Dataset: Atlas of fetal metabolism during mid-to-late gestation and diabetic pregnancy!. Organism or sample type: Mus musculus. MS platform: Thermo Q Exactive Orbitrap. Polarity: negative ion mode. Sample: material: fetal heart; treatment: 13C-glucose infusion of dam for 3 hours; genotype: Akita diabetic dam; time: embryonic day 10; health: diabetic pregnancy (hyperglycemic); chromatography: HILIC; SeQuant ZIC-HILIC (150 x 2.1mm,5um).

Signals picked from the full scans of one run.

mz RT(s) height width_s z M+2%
196.9751 789 1.7e6 17 1 4
166.0531 789 1.1e6 24 - -
166.0531 803 1.1e6 14 - -
96.9683 814 1.0e6 49 - -
166.0531 824 1.2e6 28 - -
238.8911 838 1.1e6 28 - -
96.9683 863 9.7e5 127 - -
121.0282 863 9.2e5 70 - -
318.8573 863 7.5e5 25 - -
166.0531 877 1.3e6 46 - -
121.0282 915 8.8e5 17 - -
121.0282 932 8.7e5 17 - -
166.0531 935 1.4e6 58 - -
166.0531 983 1.4e6 115 - -
100.9842 1047 1.1e6 34 - -
96.9868 1071 7.3e5 10 - -
122.9804 1078 7.5e5 22 - -
100.9959 1084 6.8e5 28 - -
122.9708 1084 5.9e5 56 - -
228.9405 1087 8.4e5 43 - -
273.9246 1087 5.7e5 43 - -
246.9418 1090 1.9e6 43 - -
82.9732 1090 1.2e6 30 - -
228.8901 1090 8.5e5 43 - -
188.9077 1090 8.4e5 43 - -
122.9502 1090 7.2e5 49 - -
188.9641 1090 6.2e5 22 - -
163.9621 1090 5.4e5 49 - -
294.8437 1090 5.3e5 24 - -
166.9561 1093 4.1e7 56 1 1
184.9668 1093 2.7e7 56 1 -
145.9821 1093 2.9e6 56 - -
80.0103 1093 2.2e6 59 - -
802.7405 1093 1.5e6 27 1 -
383.8881 1093 1.2e6 36 - -
270.9419 1093 1.0e6 39 - -
732.0907 1093 1.0e6 24 - -
303.9085 1093 9.5e5 33 - -
256.9262 1093 8.8e5 36 - -
228.8955 1093 8.4e5 30 - -
188.9116 1093 8.3e5 43 - -
674.7953 1093 8.3e5 24 - -
122.9521 1093 8.0e5 36 - -
537.8307 1093 6.4e5 18 - -
100.9875 1093 5.4e5 33 - -
100.9842 1096 6.8e7 49 1 1
367.8811 1096 4.2e7 30 1 -
206.9489 1096 3.1e7 46 1 2
612.7949 1096 2.7e7 30 1 3
144.9741 1096 2.2e7 39 1 1
272.9212 1096 1.5e7 43 - -
314.8992 1096 4.8e6 33 1 -
401.3687 1096 4.7e6 30 1 -
100.0002 1096 4.1e6 36 - -
368.3828 1096 4.0e6 33 2 -
632.7899 1096 3.9e6 27 1 -
738.7546 1096 3.7e6 27 1 -
601.8041 1096 1.9e6 27 - -
844.7193 1096 1.8e6 21 1 -
590.8131 1096 1.7e6 30 1 -
295.4046 1096 1.7e6 30 - -
877.7054 1096 1.3e6 27 1 -
389.8763 1096 1.3e6 33 1 -
560.3146 1096 1.3e6 27 2 -
683.4377 1096 1.3e6 24 - -
643.7955 1096 1.3e6 21 - -
666.2788 1096 1.2e6 24 2 -
228.9689 1096 1.1e6 43 - -
580.3102 1096 1.1e6 24 2 -
686.2737 1096 1.0e6 21 2 -
228.9429 1096 9.7e5 46 - -
188.9668 1096 9.6e5 39 - -
122.9812 1096 9.4e5 36 - -
139.9927 1096 8.5e5 27 - -
855.7236 1096 8.1e5 24 - -
91.6376 1096 7.9e5 30 - -
228.9216 1096 7.3e5 43 - -
294.9585 1096 7.0e5 36 - -
294.9203 1096 6.9e5 39 - -
860.0441 1096 6.8e5 18 - -
188.9311 1096 6.8e5 46 - -
400.9545 1096 6.7e5 36 - -
866.7151 1096 6.7e5 27 - -
161.9748 1096 6.6e5 21 - -
983.6692 1096 6.4e5 24 - -
228.9566 1096 6.4e5 33 - -
825.2246 1096 5.7e5 21 - -
970.6788 1096 5.6e5 30 - -
334.9629 1096 5.4e5 43 - -
228.9310 1099 1.5e8 43 1 1
400.8669 1099 1.2e8 33 1 2
294.9029 1099 1.1e8 39 1 2
334.8955 1099 9.2e7 39 1 2
162.9588 1099 4.9e7 46 - -
347.8849 1099 4.6e7 33 1 -
440.8593 1099 3.5e7 36 1 3
312.9136 1099 2.7e7 39 1 3
506.8306 1099 2.5e7 33 1 3
140.9767 1099 2.3e7 53 1 -
824.7236 1099 1.7e7 30 1 6
546.8232 1099 1.2e7 33 1 4
718.7592 1099 1.0e7 27 1 3
559.8127 1099 8.4e6 27 1 -
484.8490 1099 7.8e6 36 1 3
930.6877 1099 7.8e6 27 1 6
665.7771 1099 7.1e6 27 1 -
268.9238 1099 6.4e6 39 1 -
579.8084 1099 6.4e6 27 1 -
685.7719 1099 5.1e6 24 1 -
165.9721 1099 5.0e6 27 - -
183.9828 1099 4.4e6 27 1 -
348.3867 1099 4.1e6 33 2 -
453.8490 1099 3.7e6 27 1 -
771.7411 1099 3.3e6 24 1 -
526.8261 1099 3.1e6 27 1 -
652.7877 1099 3.0e6 33 1 107
205.9648 1099 2.8e6 21 - -
356.9032 1099 2.7e6 39 - -
791.7372 1099 2.3e6 27 1 -
908.7054 1099 2.3e6 30 1 -
271.9373 1099 2.1e6 21 - -
293.9192 1099 2.0e6 39 - -
359.8907 1099 1.8e6 36 - -
696.7764 1099 1.4e6 24 - -
399.8829 1099 1.4e6 36 1 -
758.7502 1099 1.3e6 27 1 103
707.7681 1099 1.3e6 27 1 -
897.7026 1099 1.3e6 24 - -
754.0799 1099 1.2e6 24 - -
81.9896 1099 9.9e5 33 - -
749.7594 1099 9.1e5 27 - -
188.9293 1099 8.6e5 49 - -
311.9297 1099 8.5e5 21 1 -
633.2917 1099 7.8e5 24 - -
772.2430 1099 7.4e5 27 2 -
813.7320 1099 7.3e5 21 - -
780.7601 1099 6.6e5 24 - -
789.4021 1099 6.5e5 21 - -
376.9055 1099 6.5e5 36 - -
182.9988 1099 6.3e5 27 - -
767.4109 1099 6.1e5 21 - -
190.9538 1099 5.7e5 46 - -
465.8545 1099 5.3e5 33 - -
188.9382 1102 1.2e8 49 1 1
122.9661 1102 9.4e7 56 1 1
171.9592 1102 1.5e7 46 - -
277.9240 1102 1.1e7 39 - -
378.8851 1102 5.8e6 36 - -
237.9314 1102 4.5e6 39 1 -
343.8955 1102 3.9e6 36 1 -
253.9265 1102 2.4e6 39 - -
187.9542 1102 2.0e6 46 1 -
449.8597 1102 1.6e6 33 - -
613.2966 1102 1.2e6 27 - -
489.8522 1102 1.0e6 33 - -
147.9614 1102 9.8e5 53 - -
719.2610 1102 9.7e5 27 2 -
204.9695 1102 8.2e5 46 - -
950.6859 1102 8.1e5 21 - -
100.9951 1102 7.7e5 24 - -
310.9343 1102 7.1e5 39 - -
864.7128 1102 6.7e5 27 - -
568.8313 1102 6.5e5 30 - -
739.2562 1102 6.3e5 27 - -
431.8671 1102 5.7e5 30 - -
621.8129 1102 5.7e5 27 - -
180.9596 1102 5.6e5 39 - -
416.8984 1102 5.4e5 36 - -
462.8671 1105 6.2e5 36 - -
122.9614 1105 5.9e5 40 - -
96.9868 1108 2.0e6 52 - -
82.9732 1108 1.0e6 19 - -
840.6971 1114 1.3e6 19 - -
673.7636 1114 7.3e5 16 - -
620.7819 1114 6.6e5 16 - -
946.6611 1114 6.2e5 19 - -
461.8362 1114 5.4e5 16 - -
355.8719 1117 3.8e6 19 1 -
408.8539 1117 3.7e6 22 1 -
375.8680 1117 2.9e6 19 1 -
628.7688 1117 2.3e6 19 1 8
562.7969 1117 1.6e6 22 - -
734.7331 1117 8.5e5 19 - -
122.9819 1117 6.0e5 16 - -
416.8408 1120 1.1e7 26 1 6
456.8332 1120 4.1e6 23 1 8
522.8045 1120 3.0e6 22 1 8
500.8230 1120 1.5e6 23 - -
394.8588 1120 1.1e6 29 - -
383.8551 1120 7.0e5 23 - -
244.9050 1123 2.0e7 29 1 7
310.8769 1123 1.5e7 29 1 6
350.8692 1123 1.1e7 29 1 7
288.8950 1123 3.4e6 29 1 7
363.8589 1123 1.3e6 23 1 -
644.7427 1123 8.6e5 23 - -
372.8769 1123 8.2e5 29 - -
328.8872 1123 7.5e5 29 - -
578.7709 1123 7.2e5 26 - -
359.8696 1123 5.9e5 29 - -
